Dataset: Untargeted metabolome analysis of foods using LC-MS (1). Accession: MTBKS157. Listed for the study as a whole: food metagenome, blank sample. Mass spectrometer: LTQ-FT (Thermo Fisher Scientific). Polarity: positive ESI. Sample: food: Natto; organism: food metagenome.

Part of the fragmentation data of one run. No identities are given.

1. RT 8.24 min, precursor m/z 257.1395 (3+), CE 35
big peaks (> 20 %): 228.230 239.660 242.309 245.611 251.513 273.191 312.302 321.222 341.926
mid-size peaks (5–20 %): 225.127 235.882 236.524 247.508 248.168 248.814 250.581 273.842 294.688 317.018 321.860
small peaks (≤ 5 %): 207.929 303.703

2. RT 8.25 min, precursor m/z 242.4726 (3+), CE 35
big peaks (> 20 %): 236.810 354.731
mid-size peaks (5–20 %): 231.155 272.674 281.511 290.563 346.274
small peaks (≤ 5 %): 227.404 236.160 355.534

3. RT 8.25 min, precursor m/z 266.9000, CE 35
big peaks (> 20 %): 190.181 248.794 254.118 255.052 259.849 260.729 261.956
mid-size peaks (5–20 %): 146.936 213.188 251.209 263.025
small peaks (≤ 5 %): 101.019 128.978 129.994 156.047 183.219 203.996 238.020 238.984

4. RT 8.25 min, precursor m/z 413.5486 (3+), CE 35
big peaks (> 20 %): 402.031 407.724 408.452 483.109 547.005 547.773 556.067 671.482
mid-size peaks (5–20 %): 128.863 331.460 367.585 371.133 376.898 383.836 402.976 404.682 446.270 446.881 469.138 474.276 476.616 521.500

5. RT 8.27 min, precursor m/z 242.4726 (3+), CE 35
big peaks (> 20 %): 230.968 236.667 354.871
mid-size peaks (5–20 %): 272.607 281.456 290.732
small peaks (≤ 5 %): 231.609 233.552 290.027 299.383 346.390

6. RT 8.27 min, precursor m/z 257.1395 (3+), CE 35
big peaks (> 20 %): 228.306 239.803 245.583 251.467 273.275 312.408 321.405 341.758
mid-size peaks (5–20 %): 222.593 225.072 235.730 236.490 242.253 244.909 248.476 264.615 294.698 303.623 317.179 342.407 399.346 417.319

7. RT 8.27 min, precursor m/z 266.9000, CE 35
big peaks (> 20 %): 190.197 254.086 255.105 258.243 259.996
mid-size peaks (5–20 %): 213.163 244.192 248.897 251.165 252.246 256.077 259.249 261.268 262.029
small peaks (≤ 5 %): 83.878 183.104 227.114 234.189 239.090 240.138 248.076 249.742

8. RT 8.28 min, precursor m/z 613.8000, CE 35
big peaks (> 20 %): 536.134 568.037 582.768 596.979
mid-size peaks (5–20 %): 557.457

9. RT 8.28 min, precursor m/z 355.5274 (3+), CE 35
big peaks (> 20 %): 344.037 346.082 349.630 395.970 459.787 460.481 468.797 469.479
mid-size peaks (5–20 %): 254.043 275.902 284.764 330.200 333.248 336.218 338.276 339.346 413.117 421.112 439.997 451.033 486.441 497.491

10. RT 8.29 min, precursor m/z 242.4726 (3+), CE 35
big peaks (> 20 %): 231.146 236.703 354.906
mid-size peaks (5–20 %): 272.605 281.634 290.577
small peaks (≤ 5 %): 146.994 221.891 273.311 299.315 346.208

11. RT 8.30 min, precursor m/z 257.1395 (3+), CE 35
big peaks (> 20 %): 228.247 239.433 242.243 245.549 251.605 273.166 321.225
mid-size peaks (5–20 %): 225.181 235.769 236.453 247.591 248.338 264.638 273.785 294.670 312.400 321.869 337.011 341.826 399.368
small peaks (≤ 5 %): 233.668 287.976

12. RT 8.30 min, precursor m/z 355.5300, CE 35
big peaks (> 20 %): 343.962 346.116 349.044 349.739
mid-size peaks (5–20 %): 129.068 284.791 307.172 315.007 323.997 325.170 326.233 327.281 336.105 338.125 339.724 342.210 343.258 344.733 346.931
small peaks (≤ 5 %): 313.772 332.133 338.791

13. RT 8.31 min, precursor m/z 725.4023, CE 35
big peaks (> 20 %): 707.520 708.488
small peaks (≤ 5 %): 425.456 597.419 690.546

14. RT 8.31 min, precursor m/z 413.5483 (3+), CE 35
big peaks (> 20 %): 402.066 404.344 407.810 482.828 538.166 547.107 555.919 556.560
mid-size peaks (5–20 %): 258.091 276.346 284.746 333.441 365.299 393.451 395.511 399.960 405.379 468.916 483.558 548.043 671.533 672.520

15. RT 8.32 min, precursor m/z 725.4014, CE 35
big peaks (> 20 %): 707.460 708.500
small peaks (≤ 5 %): 544.636 689.269 690.478

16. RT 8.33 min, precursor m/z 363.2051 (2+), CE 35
big peaks (> 20 %): 354.630
mid-size peaks (5–20 %): 355.403
small peaks (≤ 5 %): 330.742

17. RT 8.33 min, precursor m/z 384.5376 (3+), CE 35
big peaks (> 20 %): 284.843 341.816 358.680 367.817 372.954 378.654 439.584 503.578 512.292 512.910 545.499
mid-size peaks (5–20 %): 225.190 312.278 355.790 361.938 367.118 375.241 376.704 446.525 494.638 504.335 584.332

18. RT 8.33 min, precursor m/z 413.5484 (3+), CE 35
big peaks (> 20 %): 284.781 401.955 404.405 407.722 483.067 547.094 556.067
mid-size peaks (5–20 %): 275.695 331.668 376.188 384.895 395.528 400.119 445.700 468.936 474.558 524.337 538.205 538.936 548.062 567.821 671.520

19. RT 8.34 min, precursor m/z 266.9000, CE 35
big peaks (> 20 %): 190.145 254.222 254.946 257.160 258.008 259.880 260.707 261.886
mid-size peaks (5–20 %): 245.251 248.004 248.876 252.133 255.873 258.967
small peaks (≤ 5 %): 83.949 100.942 129.034 130.055 147.035 202.242 237.220

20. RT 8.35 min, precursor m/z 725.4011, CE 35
big peaks (> 20 %): 707.579 708.572
small peaks (≤ 5 %): 425.366 442.300 689.699 690.407 691.539

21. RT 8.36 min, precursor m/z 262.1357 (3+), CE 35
big peaks (> 20 %): 256.241
small peaks (≤ 5 %): 253.013

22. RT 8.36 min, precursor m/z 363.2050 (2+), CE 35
big peaks (> 20 %): 354.617
mid-size peaks (5–20 %): 355.336

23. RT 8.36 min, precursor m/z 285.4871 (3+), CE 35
big peaks (> 20 %): 279.715
mid-size peaks (5–20 %): 273.763 274.459 279.074
small peaks (≤ 5 %): 235.302 253.821 257.251 275.876 276.905 299.303 355.018 419.315

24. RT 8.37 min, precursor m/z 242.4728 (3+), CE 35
big peaks (> 20 %): 236.734 354.888
mid-size peaks (5–20 %): 231.147
small peaks (≤ 5 %): 272.522 281.823 290.533

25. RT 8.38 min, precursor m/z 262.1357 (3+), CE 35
big peaks (> 20 %): 256.183

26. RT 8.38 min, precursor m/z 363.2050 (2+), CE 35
big peaks (> 20 %): 354.613
mid-size peaks (5–20 %): 355.381

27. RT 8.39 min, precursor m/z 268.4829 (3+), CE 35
big peaks (> 20 %): 262.571
mid-size peaks (5–20 %): 351.998
small peaks (≤ 5 %): 256.540 259.477

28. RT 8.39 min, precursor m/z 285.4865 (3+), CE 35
big peaks (> 20 %): 279.735
mid-size peaks (5–20 %): 274.075
small peaks (≤ 5 %): 253.548 273.234 276.007 276.730 279.082 299.166 355.067 419.504

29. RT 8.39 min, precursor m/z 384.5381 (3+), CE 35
big peaks (> 20 %): 358.923 373.190 376.660 378.840 439.487 503.554 512.545 545.451
mid-size peaks (5–20 %): 225.170 275.507 284.792 312.324 341.998 352.774 367.677 371.018 375.590 546.544 584.378 585.366
small peaks (≤ 5 %): 513.473 623.924

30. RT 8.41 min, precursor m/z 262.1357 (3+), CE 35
big peaks (> 20 %): 256.215
